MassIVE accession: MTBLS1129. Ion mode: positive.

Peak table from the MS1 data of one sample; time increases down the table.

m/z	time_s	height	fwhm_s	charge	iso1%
780.505	399	5.8e3	4	1	40
217.104	399	5.2e3	12	-	-
282.903	399	4.0e3	29	-	-
360.361	399	3.4e3	3	-	-
440.412	399	3.6e3	3	1	34
414.355	399	6.4e3	3	1	24
337.104	399	3.8e3	42	-	-
279.229	399	3.1e3	8	-	-
257.979	399	2.7e3	3	-	-
297.240	400	5.8e3	6	1	19
341.265	400	3.9e3	8	-	-
522.371	400	3.5e3	3	1	24
788.615	400	3.4e3	25	-	-
273.917	400	3.3e3	5	-	-
736.482	400	7.7e3	4	1	37
371.766	400	2.9e3	24	-	-
510.354	401	6.8e3	3	1	19
395.276	401	4.0e3	4	-	-
309.279	401	2.9e3	3	1	26
692.458	402	8.0e3	4	1	36
126.989	402	3.5e3	15	-	-
280.157	402	2.7e3	3	-	-
343.224	403	8.4e3	3	1	19
151.096	403	7.2e3	3	-	-
722.504	403	3.2e3	5	1	53
311.275	403	3.9e3	3	1	23
389.221	403	3.6e3	4	1	21
267.250	403	3.4e3	3	-	-
228.233	403	1.3e4	3	-	-
394.350	403	3.8e3	4	-	-
345.195	403	3.1e3	4	-	-
257.979	403	2.7e3	2	-	-
360.361	404	9.3e3	3	1	24
648.436	404	6.2e3	4	1	34
452.313	404	5.0e3	5	1	24
125.085	404	4.5e3	25	-	-
678.477	404	4.4e3	5	1	40
279.233	404	2.9e3	7	-	-
609.342	404	2.9e3	5	-	-
383.201	404	2.8e3	3	-	-
634.451	405	5.3e3	5	1	34
169.045	405	3.4e3	8	-	-
266.935	405	2.5e3	4	-	-
604.404	406	5.1e3	5	1	35
426.356	406	2.5e3	5	-	-
590.424	406	6.2e3	5	1	37
437.188	407	3.2e3	2	-	-
546.399	407	6.2e3	5	1	33
117.959	407	2.5e3	101	-	-
217.104	408	5.6e3	4	-	-
231.904	408	3.0e3	4	-	-
677.339	408	2.5e3	3	-	-
239.966	408	7.2e3	8	-	-
560.379	408	4.5e3	5	1	34
394.269	408	3.9e3	3	-	-
490.330	408	2.9e3	3	-	-
273.914	409	3.5e3	7	-	-
502.374	409	4.6e3	5	1	28
507.326	409	3.1e3	5	-	-
732.553	409	3.0e3	26	1	41
226.157	409	2.7e3	4	-	-
331.262	409	4.3e3	7	-	-
427.309	409	3.7e3	4	-	-
273.917	409	3.7e3	7	-	-
783.569	409	2.9e3	14	-	-
463.301	410	3.6e3	5	-	-
261.130	410	3.5e3	12	-	-
437.196	410	3.5e3	8	-	-
458.346	410	2.7e3	6	1	30
419.276	410	4.7e3	5	1	26
428.334	410	3.2e3	18	-	-
516.355	411	4.0e3	5	1	34
788.609	411	4.0e3	8	1	32
452.314	411	4.8e3	3	1	23
169.046	411	3.0e3	9	-	-
395.106	412	2.7e3	3	-	-
209.191	413	2.9e3	3	-	-
306.172	413	4.0e3	3	-	-
341.304	413	3.9e3	4	1	24
229.142	413	3.3e3	3	-	-
428.586	413	2.8e3	2	-	-
387.206	413	8.5e3	3	1	23
450.353	413	6.8e3	2	1	26
369.123	413	2.7e3	4	-	-
171.104	413	2.5e3	3	-	-
285.241	414	1.6e4	3	1	17
482.324	414	4.9e3	4	1	25
330.244	414	2.5e3	4	-	-
437.220	414	7.8e3	3	-	-
317.179	414	3.3e3	2	1	29
339.219	414	2.7e3	2	-	-
191.618	414	2.7e3	4	-	-
353.268	414	1.5e4	3	-	-
261.223	414	5.2e3	2	-	-
354.282	414	5.0e3	19	-	-
524.370	415	1.4e4	3	1	24
104.106	415	3.5e3	5	-	-
125.085	415	5.0e3	8	-	-
450.290	415	3.7e3	13	-	-
126.989	415	3.2e3	19	-	-
272.936	415	4.4e3	5	-	-
266.935	415	2.6e3	17	-	-
272.933	416	4.4e3	12	-	-
115.963	416	5.6e3	165	1	12
133.063	416	3.9e3	118	-	-
476.369	416	3.0e3	4	-	-
277.216	417	4.7e3	3	-	-
273.917	417	3.7e3	5	-	-
315.165	417	3.2e3	3	-	-
603.533	418	4.8e3	26	-	-
606.550	418	2.5e3	6	1	24
261.130	418	4.2e3	5	-	-
312.361	418	3.5e3	4	1	23
309.202	418	9.1e3	3	1	14
125.086	418	5.0e3	4	-	-
688.517	418	2.6e3	3	1	42
297.240	419	4.4e3	5	1	18
273.914	419	4.3e3	2	-	-
413.270	419	5.0e3	30	-	-
400.378	419	3.9e3	4	1	34
644.493	420	3.7e3	3	1	31
389.222	420	3.3e3	4	-	-
171.104	420	1.6e4	4	2	20
322.226	420	1.1e4	3	2	42
404.194	420	1.1e4	3	-	-
471.157	420	9.2e3	3	-	-
371.226	420	9.0e3	2	1	37
180.109	420	8.5e3	4	2	20
325.234	420	8.1e3	4	-	-
308.189	420	7.5e3	4	-	-
455.183	420	6.0e3	3	1	30
211.204	420	5.1e3	4	1	17
437.198	420	3.3e3	2	-	-
489.132	420	2.9e3	3	-	-
472.170	420	2.6e3	4	-	-
487.132	421	1.6e4	1	-	-
473.157	421	1.4e4	3	-	-
188.919	421	1.1e4	1	-	-
280.098	421	7.8e3	3	-	-
101.950	421	7.7e3	1	-	-
393.210	421	7.6e3	1	-	-
231.908	421	7.0e3	2	-	-
310.313	421	6.6e3	2	-	-
151.035	421	5.9e3	23	-	-
100.113	421	3.8e3	2	-	-
77.038	421	3.2e3	2	-	-
480.404	421	1.1e4	3	1	29
448.288	421	7.7e3	3	-	-
441.186	421	5.2e3	4	1	22
403.233	421	3.6e3	3	-	-
541.335	421	2.6e3	4	-	-
550.890	421	2.6e3	4	1	28
600.467	421	4.9e3	4	-	-
411.764	421	3.6e3	3	2	39
156.047	421	2.8e3	2	-	-
341.303	422	9.1e3	4	1	27
464.313	422	1.2e4	4	1	19
260.638	422	7.8e3	4	-	-
335.235	422	3.3e3	2	2	48
465.315	422	2.7e3	2	-	-
124.958	422	2.6e3	17	-	-
520.270	422	6.2e3	3	1	27
477.226	422	3.2e3	4	-	-
432.783	422	2.8e3	3	2	46
311.258	422	1.7e4	3	1	19
413.220	422	1.4e4	3	-	-
237.219	422	9.4e3	4	-	-
339.288	422	5.0e3	11	-	-
219.210	422	3.9e3	3	-	-
397.240	422	3.5e3	2	1	33
329.269	423	1.0e4	3	1	21
237.222	423	1.0e4	3	-	-
184.111	423	7.0e3	3	2	25
125.082	423	5.3e3	4	-	-
556.442	423	4.8e3	4	1	32
506.358	423	3.9e3	4	1	28
156.041	423	2.6e3	16	-	-
608.324	423	9.3e3	4	1	34
290.665	423	4.7e3	3	2	34
705.578	423	2.7e3	12	-	-
524.606	423	9.9e3	2	-	-
290.669	423	5.3e3	3	2	30
475.279	423	4.0e3	6	1	29
562.327	423	2.5e3	3	1	45
323.642	424	3.0e3	3	2	41
735.415	424	9.5e3	3	1	34
273.917	424	3.3e3	3	-	-
376.319	424	3.3e3	4	1	30
512.418	425	5.1e3	4	1	31
427.303	425	3.9e3	18	-	-
516.387	425	2.7e3	13	-	-
232.890	425	2.7e3	4	-	-
217.104	425	6.0e3	20	-	-
468.390	425	4.7e3	4	-	-
473.346	425	3.1e3	2	-	-
261.130	425	4.2e3	8	-	-
124.958	425	2.5e3	43	-	-
437.190	426	3.4e3	4	-	-
399.769	426	1.1e4	69	2	46
371.265	426	8.0e3	17	-	-
273.914	426	3.8e3	8	-	-
225.911	426	7.1e3	59	-	-
272.936	426	3.0e3	2	-	-
354.287	426	2.9e3	4	-	-
412.777	427	4.7e3	49	-	-
429.319	427	4.0e3	4	1	23
297.239	427	4.3e3	4	1	21
363.311	427	2.8e3	3	-	-
341.264	428	6.1e3	3	1	14
508.340	428	5.8e3	4	1	25
280.263	428	2.6e3	4	-	-
441.237	428	6.9e3	3	1	25
185.115	428	5.6e3	55	-	-
606.560	428	2.8e3	3	-	-
504.226	428	2.6e3	3	-	-
359.234	428	2.5e3	5	-	-
197.173	429	1.5e4	275	-	-
221.120	429	1.4e4	3	2	29
550.387	429	1.3e4	3	1	27
487.237	429	1.2e4	3	1	31
193.116	429	1.1e4	4	2	22
481.202	429	1.0e4	3	1	29
385.251	429	9.3e3	2	2	57
340.254	429	8.0e3	3	2	60
176.122	429	5.4e3	4	2	31
563.899	429	5.3e3	4	2	72
125.082	429	5.2e3	3	-	-
498.185	429	4.3e3	3	-	-
130.999	429	3.3e3	3	-	-
135.117	429	2.9e3	4	-	-
334.204	429	1.7e4	3	1	15
497.174	429	1.2e4	4	-	-
293.178	429	1.2e4	3	1	18
367.212	429	1.1e4	3	-	-
204.625	429	1.0e4	4	2	26
255.232	429	9.5e3	4	1	17
513.144	429	6.5e3	4	-	-
515.145	429	5.5e3	4	-	-
512.373	429	5.0e3	2	2	68
435.199	429	4.4e3	3	-	-
514.157	429	3.7e3	3	-	-
453.172	429	3.0e3	4	-	-
549.381	429	2.8e3	2	2	57
238.222	429	1.2e4	3	-	-
535.394	429	3.9e3	4	2	65
290.652	429	3.6e3	4	2	49
741.486	429	3.1e3	2	1	41
339.183	429	2.6e3	2	-	-
280.095	430	3.0e3	3	-	-
383.278	430	3.0e3	27	-	-
516.391	430	2.8e3	4	-	-
166.108	430	2.6e3	9	-	-
280.098	430	2.6e3	3	-	-
239.966	431	3.6e3	6	-	-
417.370	432	3.5e3	2	1	31
239.962	432	3.4e3	3	-	-
485.113	432	2.8e3	2	1	40
417.375	432	3.1e3	3	1	35
145.954	432	2.9e3	62	-	-
273.914	432	2.9e3	8	-	-
526.314	432	6.3e3	10	1	24
428.335	432	4.8e3	21	-	-
409.165	433	3.8e3	3	-	-
752.515	433	3.3e3	36	1	37
471.139	433	3.1e3	3	-	-
347.196	433	2.5e3	3	-	-
359.151	433	9.8e3	3	-	-
125.087	433	5.7e3	17	-	-
285.221	433	5.4e3	3	1	20
751.393	433	6.9e3	3	1	41
789.612	433	2.5e3	3	-	-
343.285	433	4.4e3	26	-	-
252.643	433	3.4e3	3	2	28
362.243	433	2.9e3	2	-	-
423.259	434	9.9e3	3	1	34
319.194	434	8.4e3	3	1	21
374.257	434	6.3e3	2	2	49
411.202	434	3.2e3	3	1	29
300.289	434	3.0e3	3	-	-
507.217	434	2.8e3	3	-	-
189.130	434	6.1e3	3	2	36
456.226	434	6.1e3	3	1	23
206.106	434	5.4e3	3	2	26
393.229	434	3.5e3	3	-	-
360.221	434	2.7e3	2	-	-
576.908	434	2.7e3	4	-	-
386.260	435	3.8e3	3	2	53
166.104	435	2.7e3	13	-	-
560.410	435	2.5e3	20	-	-
463.236	435	1.2e4	3	1	28
287.236	435	8.8e3	3	1	24
508.378	435	5.6e3	4	1	25
733.399	435	4.7e3	3	1	54
437.197	435	4.0e3	6	-	-
269.227	435	2.9e3	3	-	-
480.227	435	2.6e3	3	-	-
417.235	435	2.6e3	3	-	-
388.391	435	1.2e4	3	1	26
510.391	435	8.3e3	4	1	27
343.195	435	5.8e3	2	-	-
427.302	436	4.7e3	5	-	-
299.258	436	6.9e3	4	1	20
445.122	436	4.6e3	3	1	38
460.415	436	3.7e3	3	1	34
447.135	437	5.8e3	3	-	-
149.081	437	4.1e3	92	-	-
197.172	437	1.7e4	2	-	-
301.201	437	1.6e4	3	1	31
371.765	437	3.9e3	37	-	-
383.277	437	3.5e3	3	-	-
465.116	437	2.7e3	3	-	-
261.219	437	1.7e4	3	1	18
385.165	437	9.3e3	3	1	21
323.193	437	5.1e3	4	-	-
333.149	437	4.0e3	4	-	-
167.986	437	2.9e3	37	-	-
243.210	438	6.1e3	4	-	-
218.151	438	2.9e3	43	-	-
332.150	438	2.8e3	3	-	-
746.598	438	3.6e3	13	-	-
215.092	439	4.7e3	179	-	-
603.539	439	5.7e3	3	-	-
492.344	439	5.4e3	3	-	-
671.454	439	1.1e4	3	1	39
391.289	439	3.5e3	3	-	-
734.572	439	3.1e3	5	-	-
303.660	439	4.8e3	4	2	31
265.250	440	1.3e4	4	1	18
507.216	440	1.1e4	4	1	28
548.402	440	7.4e3	4	2	68
479.192	440	6.1e3	3	1	24
524.205	440	5.2e3	4	-	-
589.916	440	4.8e3	4	2	80
365.200	440	4.7e3	4	-	-
402.217	440	4.4e3	3	2	45
131.001	440	4.4e3	4	-	-
163.147	440	4.3e3	3	-	-
445.241	440	4.0e3	2	1	32
655.476	440	3.8e3	4	-	-
135.116	440	3.1e3	4	-	-
525.190	440	3.0e3	4	-	-
360.221	440	1.4e4	3	-	-
539.160	440	1.1e4	4	1	45
384.243	440	9.7e3	3	2	44
543.407	440	9.5e3	3	2	90
207.104	440	8.4e3	4	2	28
461.217	440	8.2e3	4	1	30
281.247	440	6.9e3	3	1	18
793.512	440	6.1e3	3	1	53
175.147	440	5.5e3	3	-	-
161.132	440	5.2e3	3	-	-
301.075	440	4.9e3	54	-	-
439.450	440	4.7e3	3	-	-
818.434	440	4.2e3	3	1	56
190.130	440	4.1e3	4	-	-
404.203	440	4.1e3	4	-	-
385.245	440	4.0e3	2	2	51
344.242	440	3.9e3	3	1	30
376.257	440	3.7e3	3	2	44
579.356	440	3.6e3	3	2	66
849.438	440	3.4e3	3	1	49
570.370	440	3.1e3	3	2	78
443.236	440	3.1e3	4	-	-
713.438	440	3.0e3	12	1	36
562.888	440	2.6e3	3	2	73
217.632	440	2.5e3	3	-	-
576.906	440	1.4e4	4	1	22
523.186	440	1.0e4	4	-	-
739.530	440	4.2e3	3	1	54
165.165	440	3.1e3	3	-	-
121.100	440	2.6e3	4	-	-
403.217	440	2.6e3	3	2	39
568.918	440	2.5e3	3	2	63
399.264	441	7.9e3	3	-	-
331.173	441	3.3e3	3	-	-
387.288	441	2.5e3	4	-	-
382.440	441	6.7e3	3	1	29
313.251	441	2.7e3	3	-	-
222.129	441	4.1e3	3	-	-
340.393	441	3.8e3	4	-	-
508.434	442	2.7e3	3	-	-
326.305	442	4.3e3	4	-	-
299.257	443	4.6e3	3	1	22
186.981	443	4.1e3	57	-	-
143.959	444	6.8e3	17	-	-
184.985	444	1.0e4	60	1	8
142.979	444	6.6e3	8	-	-
343.286	444	6.4e3	7	-	-
478.326	444	5.7e3	55	-	-
428.335	444	5.5e3	4	1	29
400.271	444	3.8e3	3	-	-
445.336	444	3.3e3	5	-	-
516.384	444	3.1e3	4	-	-
472.364	444	4.7e3	11	1	30
384.310	444	2.5e3	4	-	-
735.415	444	1.3e4	2	1	36
371.766	444	3.3e3	21	2	48
362.236	444	3.0e3	14	-	-
614.482	444	2.5e3	4	1	44
217.104	445	5.6e3	6	-	-
